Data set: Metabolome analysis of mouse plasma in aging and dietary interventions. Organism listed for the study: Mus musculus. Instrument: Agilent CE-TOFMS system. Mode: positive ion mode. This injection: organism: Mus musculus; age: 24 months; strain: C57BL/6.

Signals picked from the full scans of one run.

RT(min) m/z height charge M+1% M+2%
43.59 66.860 3.7e3 - - -
43.60 66.935 3.4e3 - - -
43.61 65.757 1.4e4 - - -
43.63 66.160 1.4e4 - - -
43.63 67.304 2.7e3 - - -
43.63 87.081 2.7e3 - - -
43.63 182.033 2.6e3 - - -
43.66 311.254 4.6e3 - - -
43.68 67.356 2.6e3 - - -
43.69 66.521 5.2e3 - - -
43.69 68.071 2.7e3 - - -
43.70 66.455 5.8e3 - - -
43.71 66.738 4.4e3 - - -
43.72 66.230 8.4e3 - - -
43.72 66.474 5.5e3 - - -
43.72 66.568 5.2e3 - - -
43.76 66.841 3.8e3 - - -
43.77 135.027 3.4e3 - - -
43.78 67.228 3.0e3 - - -
43.79 93.057 6.6e3 - - -
43.79 413.323 3.7e3 - - -
43.82 487.365 2.9e3 - - -
43.83 55.037 1.1e4 - - -
43.83 66.333 6.6e3 - - -
43.83 182.032 3.4e3 - - -
43.86 65.977 9.5e3 - - -
43.86 66.888 3.5e3 - - -
43.88 311.260 4.3e3 - - -
43.88 297.238 2.9e3 - - -
43.91 182.037 3.3e3 - - -
43.91 97.216 2.7e3 - - -
43.92 65.944 9.5e3 - - -
43.95 66.917 3.5e3 - - -
43.96 162.990 4.3e3 - - -
43.98 93.053 7.2e3 - - -
43.99 66.521 5.2e3 - - -
43.99 66.770 3.9e3 - - -
44.02 67.181 3.2e3 - - -
44.03 311.260 4.8e3 - - -
44.03 68.022 4.2e3 - - -
44.03 413.331 3.3e3 - - -
44.05 68.018 3.9e3 - - -
44.06 487.358 3.0e3 - - -
44.07 135.027 3.3e3 - - -
44.08 116.991 5.2e3 - - -
44.08 66.625 4.4e3 - - -
44.09 116.996 5.2e3 - - -
44.09 297.239 2.8e3 - - -
44.10 65.930 1.0e4 - - -
44.10 413.323 3.6e3 - - -
44.10 163.987 2.7e3 - - -
44.11 66.160 1.3e4 - - -
44.11 55.037 1.1e4 - - -
44.11 66.338 6.7e3 - - -
44.12 65.747 1.4e4 - - -
44.15 66.860 3.6e3 - - -
44.16 66.577 4.7e3 - - -
44.16 487.366 3.0e3 - - -
44.16 83.149 3.0e3 - - -
44.17 311.260 4.3e3 - - -
44.26 66.371 6.4e3 - - -
44.26 66.714 4.1e3 - - -
44.29 162.995 4.7e3 - - -
44.29 311.254 4.6e3 - - -
44.29 64.022 2.7e3 - - -
44.30 66.978 3.1e3 - - -
44.35 162.990 4.1e3 - - -
44.37 68.020 4.1e3 - - -
44.37 87.080 2.7e3 - - -
44.37 297.245 2.6e3 - - -
44.38 153.035 6.7e3 - - -
44.38 107.072 3.8e3 - - -
44.38 67.021 3.4e3 - - -
44.38 125.039 2.7e3 - - -
44.40 97.216 2.6e3 - - -
44.41 66.160 1.3e4 - - -
44.41 66.681 4.2e3 - - -
44.41 182.032 3.1e3 - - -
44.43 355.280 6.5e3 1 20 -
44.49 67.318 2.7e3 - - -
44.51 66.992 3.2e3 - - -
44.53 66.775 4.0e3 - - -
44.55 162.995 4.5e3 - - -
44.58 66.024 9.1e3 - - -
44.58 66.870 3.5e3 - - -
44.59 66.691 4.2e3 - - -
44.60 182.037 3.0e3 - - -
44.61 135.027 3.4e3 - - -
44.62 153.035 7.6e3 - - -
44.65 97.202 4.5e3 - - -
44.65 487.366 3.1e3 - - -
44.66 66.578 4.8e3 - - -
44.67 66.277 7.3e3 - - -
44.67 311.254 4.6e3 - - -
44.69 68.023 4.1e3 - - -
44.69 67.030 3.4e3 - - -
44.73 153.035 6.7e3 - - -
44.73 182.037 3.5e3 - - -
44.75 311.260 4.5e3 - - -
44.76 55.037 1.1e4 - - -
44.78 182.033 3.0e3 - - -
44.79 68.071 2.7e3 - - -
44.80 97.202 2.7e3 - - -
44.82 67.271 2.9e3 - - -
44.87 67.021 3.3e3 - - -
44.87 83.149 2.7e3 - - -
44.88 65.780 1.3e4 - - -
44.88 65.902 1.0e4 - - -
44.88 66.888 3.5e3 - - -
44.89 66.024 8.9e3 - - -
44.90 182.032 3.0e3 - - -
44.92 153.031 7.2e3 - - -
44.92 297.245 2.8e3 - - -
44.95 65.996 9.2e3 - - -
44.95 66.813 3.8e3 - - -
44.99 66.160 1.3e4 - - -
44.99 487.358 3.0e3 - - -
44.99 64.979 2.6e3 - - -
45.01 66.686 4.3e3 - - -
45.02 311.254 5.1e3 - - -
45.05 65.799 1.3e4 - - -
45.05 153.030 6.6e3 - - -
45.06 66.507 5.4e3 - - -
45.08 83.149 2.6e3 - - -
45.10 97.202 2.7e3 - - -
45.11 65.967 9.4e3 - - -
45.13 107.069 3.7e3 - - -
45.15 153.035 6.8e3 - - -
45.18 67.257 2.9e3 - - -
45.18 182.037 2.9e3 - - -
45.19 116.996 5.2e3 - - -
45.19 97.212 2.6e3 - - -
45.20 66.813 3.7e3 - - -
45.20 182.032 3.1e3 - - -
45.22 66.643 4.6e3 - - -
45.23 125.039 3.1e3 - - -
45.25 93.054 6.8e3 - - -
45.25 413.323 4.0e3 - - -
45.25 66.973 3.1e3 - - -
45.26 122.059 3.5e3 - - -
45.26 67.021 3.3e3 - - -
45.27 66.024 9.1e3 - - -
45.27 68.020 4.5e3 - - -
45.28 66.028 9.0e3 - - -
45.28 66.907 3.5e3 - - -
45.29 67.242 2.9e3 - - -
45.30 107.072 3.7e3 - - -
45.32 66.770 3.9e3 - - -
45.33 133.039 1.4e4 - - -
45.33 219.054 6.3e3 - - -
45.33 162.995 5.6e3 - - -
45.33 84.962 3.6e3 - - -
45.35 66.624 4.8e3 - - -
45.36 182.037 2.8e3 - - -
45.38 66.253 7.7e3 - - -
45.38 66.832 3.7e3 - - -
45.38 487.365 2.9e3 - - -
45.42 87.080 2.6e3 - - -
45.43 64.018 3.4e3 - - -
45.45 311.254 4.7e3 - - -
45.50 66.530 5.2e3 - - -
45.50 66.841 3.5e3 - - -
45.51 183.215 2.8e3 - - -
45.52 66.253 8.4e3 - - -
45.53 66.181 1.3e4 - - -
45.53 55.037 1.1e4 - - -
45.55 297.245 2.7e3 - - -
45.57 66.681 4.2e3 - - -
45.59 116.996 5.3e3 - - -
45.60 487.365 2.6e3 - - -
45.61 385.290 2.7e3 1 30 -
45.62 66.160 1.3e4 - - -
45.62 67.346 2.7e3 - - -
45.63 116.986 5.0e3 - - -
45.63 182.032 3.4e3 - - -
45.66 67.275 2.9e3 - - -
45.69 66.024 8.9e3 - - -
45.69 66.229 8.9e3 - - -
45.73 153.031 7.1e3 - - -
45.73 93.053 6.5e3 - - -
45.75 66.455 5.5e3 - - -
45.75 162.990 3.8e3 - - -
45.76 83.149 2.7e3 - - -
45.77 65.968 9.5e3 - - -
45.78 66.691 4.3e3 - - -
45.78 64.016 3.1e3 - - -
45.81 67.021 3.4e3 - - -
45.82 87.080 3.0e3 - - -
45.85 67.228 2.9e3 - - -
45.85 97.211 2.6e3 - - -
45.88 65.761 1.4e4 - - -
45.88 67.025 3.5e3 - - -
45.89 311.260 4.3e3 - - -
45.90 133.035 1.4e4 - - -
45.90 66.620 4.7e3 - - -
45.90 64.984 2.8e3 - - -
45.91 65.930 9.7e3 - - -
45.91 134.997 7.5e3 - - -
45.92 116.990 6.2e3 - - -
45.92 162.995 5.0e3 - - -
45.93 182.038 2.9e3 - - -
45.95 487.365 3.0e3 - - -
45.96 68.075 2.7e3 - - -
45.97 66.851 3.5e3 - - -
45.98 66.159 1.4e4 - - -
45.98 66.418 6.1e3 - - -
45.99 413.330 3.1e3 - - -
46.01 67.275 2.9e3 - - -
46.05 66.370 6.3e3 - - -
46.05 66.455 5.6e3 - - -
46.07 66.024 8.9e3 - - -
46.07 116.996 4.5e3 - - -
46.07 68.018 3.8e3 - - -
46.09 153.035 7.1e3 - - -
46.12 68.023 4.3e3 - - -
46.13 67.021 3.3e3 - - -
46.13 182.032 3.2e3 - - -
46.15 355.287 5.5e3 - - -
46.16 93.057 5.5e3 - - -
46.16 413.323 3.5e3 - - -
46.17 66.380 6.1e3 - - -
46.17 67.025 3.0e3 - - -
46.18 66.159 1.3e4 - - -
46.18 66.314 6.9e3 - - -
46.19 66.709 4.3e3 - - -
46.19 66.761 4.2e3 - - -
46.20 83.149 2.8e3 - - -
46.22 65.855 1.1e4 - - -
46.22 162.995 4.7e3 - - -
46.22 66.653 4.3e3 - - -
46.23 65.817 1.2e4 - - -
46.23 116.996 4.9e3 - - -
46.26 65.761 1.3e4 - - -
46.26 311.260 4.4e3 - - -
46.26 67.204 3.1e3 - - -
46.28 55.037 1.1e4 - - -
46.28 413.330 3.0e3 - - -
46.30 153.031 7.2e3 - - -
46.30 297.245 2.6e3 - - -
46.33 66.493 5.4e3 - - -
46.33 66.596 4.9e3 - - -
46.33 67.026 3.8e3 - - -
46.37 64.019 3.2e3 - - -
46.38 68.018 3.8e3 - - -
46.47 65.743 1.4e4 - - -
46.47 355.280 5.9e3 - - -
46.50 116.996 5.5e3 - - -
46.52 66.756 3.9e3 - - -
46.55 66.624 4.6e3 - - -
46.55 107.072 3.8e3 - - -
46.55 68.015 3.7e3 - - -
46.56 153.035 6.8e3 - - -
46.59 153.030 6.8e3 - - -
46.59 66.418 5.9e3 - - -
46.59 68.019 3.8e3 - - -
46.59 182.032 3.1e3 - - -
46.60 487.365 3.1e3 - - -
46.61 107.069 4.0e3 - - -
46.61 182.037 2.9e3 - - -
46.63 97.211 2.7e3 - - -
46.65 68.021 3.8e3 - - -
46.65 64.975 2.7e3 - - -
46.68 66.028 8.7e3 - - -
46.69 67.002 3.1e3 - - -
46.70 65.794 1.3e4 - - -
46.71 66.159 1.3e4 - - -
46.72 65.729 1.5e4 - - -
46.72 413.323 4.0e3 - - -
46.73 162.995 4.1e3 - - -
46.75 66.671 4.3e3 - - -
46.77 66.709 4.2e3 - - -
46.77 66.973 3.4e3 - - -
46.78 355.287 5.2e3 - - -
46.78 67.025 3.6e3 - - -
46.78 67.238 2.9e3 - - -
46.79 66.634 4.4e3 - - -
46.80 355.281 6.1e3 - - -
46.80 93.053 6.0e3 - - -
46.80 135.027 3.4e3 - - -
46.82 311.254 4.5e3 - - -
46.85 68.024 3.8e3 - - -
46.86 385.297 2.7e3 - - -
46.87 66.756 4.1e3 - - -
46.89 162.990 4.2e3 - - -
46.90 66.229 8.8e3 - - -
46.91 297.238 2.7e3 - - -
46.92 66.160 1.4e4 - - -
46.92 66.262 7.8e3 - - -
46.95 66.451 5.7e3 - - -
46.97 487.365 2.6e3 - - -
46.99 97.212 3.9e3 - - -
46.99 83.149 3.0e3 - - -
47.00 66.587 4.8e3 - - -
47.00 66.662 4.5e3 - - -
47.03 182.032 3.4e3 - - -
47.06 153.035 6.9e3 - - -
47.06 116.996 5.6e3 - - -
47.06 162.995 3.9e3 - - -
47.07 66.168 1.3e4 - - -
47.07 311.254 4.7e3 - - -
47.08 116.991 6.2e3 - - -
47.09 64.980 2.6e3 - - -
47.10 55.037 1.1e4 - - -
47.11 66.230 8.5e3 - - -
47.11 487.357 3.2e3 - - -
47.12 65.977 9.7e3 - - -
47.13 67.200 3.1e3 - - -
47.16 64.018 3.4e3 - - -
47.17 66.253 7.8e3 - - -
47.18 66.516 5.4e3 - - -
47.22 311.260 4.4e3 - - -
47.22 162.990 4.2e3 - - -
47.23 66.408 6.1e3 - - -
47.25 93.092 5.0e3 - - -
47.25 67.237 2.8e3 - - -
47.26 87.081 2.7e3 - - -
47.27 133.039 1.3e4 - - -
47.27 66.230 8.5e3 - - -
47.27 162.995 4.8e3 - - -
47.29 66.277 7.3e3 - - -
47.32 487.365 3.1e3 - - -
47.33 182.037 2.6e3 - - -
47.41 93.053 6.0e3 - - -
47.41 487.357 3.0e3 - - -
47.42 83.149 2.8e3 - - -
47.43 68.023 4.3e3 - - -
47.45 67.162 3.6e3 - - -
47.46 311.254 4.4e3 - - -
47.46 67.021 3.3e3 - - -
47.47 64.022 2.7e3 - - -
47.48 133.039 1.4e4 - - -
47.48 135.027 3.3e3 - - -
47.51 66.160 1.3e4 - - -
47.51 133.035 1.2e4 - - -
47.52 182.032 3.2e3 - - -
47.53 153.035 6.8e3 - - -
47.53 67.356 2.7e3 - - -
47.57 66.182 1.3e4 - - -
47.57 311.260 4.6e3 - - -
47.58 68.019 4.1e3 - - -
47.58 64.018 3.4e3 - - -
47.60 182.037 3.1e3 - - -
47.62 162.990 4.2e3 - - -
47.65 355.280 6.1e3 - - -
47.66 66.846 3.7e3 - - -
47.67 487.357 2.9e3 - - -
47.71 413.329 3.2e3 - - -
47.71 87.080 2.8e3 - - -
47.72 66.784 3.9e3 - - -
47.75 153.030 7.3e3 - - -
47.76 487.366 2.9e3 - - -
47.76 64.022 2.8e3 - - -
47.78 65.958 9.6e3 - - -
47.78 66.606 4.7e3 - - -
47.82 66.234 8.5e3 - - -
47.82 66.992 3.4e3 - - -
47.82 67.299 2.8e3 - - -
47.85 133.035 1.3e4 - - -
47.85 116.996 5.9e3 - - -
47.85 162.995 5.0e3 - - -
47.85 311.254 4.6e3 - - -
47.86 75.080 6.6e3 - - -
47.87 66.187 1.0e4 - - -
47.87 66.935 3.3e3 - - -
47.90 355.280 5.8e3 - - -
47.91 67.275 2.7e3 - - -
47.93 68.076 2.6e3 - - -
47.96 311.260 4.6e3 - - -
47.96 67.200 3.1e3 - - -
47.97 97.211 2.6e3 - - -
47.98 68.018 3.9e3 - - -
47.98 182.032 3.4e3 - - -
48.00 93.092 5.3e3 - - -
48.00 66.855 3.5e3 - - -
48.01 487.365 2.8e3 - - -
48.02 65.921 9.9e3 - - -
48.03 93.053 5.9e3 - - -
48.03 385.290 2.7e3 - - -
48.05 135.027 3.4e3 - - -
48.06 66.549 5.2e3 - - -
48.08 297.238 2.7e3 - - -
48.08 64.980 2.7e3 - - -
48.12 311.254 4.2e3 - - -
48.13 487.358 3.0e3 - - -
48.15 66.643 4.5e3 - - -
48.18 133.035 1.1e4 - - -
48.20 311.260 4.5e3 - - -
48.21 355.287 5.3e3 - - -
48.22 162.995 4.2e3 - - -
48.25 66.662 4.5e3 - - -
48.26 55.037 1.1e4 - - -
48.28 135.027 3.7e3 - - -
48.28 182.037 3.2e3 - - -
48.28 97.202 2.7e3 - - -
48.29 67.204 3.1e3 - - -
48.31 66.691 4.1e3 - - -
48.32 297.245 2.7e3 - - -
48.33 413.323 3.6e3 - - -
48.37 68.076 2.9e3 - - -
48.39 311.254 4.8e3 - - -
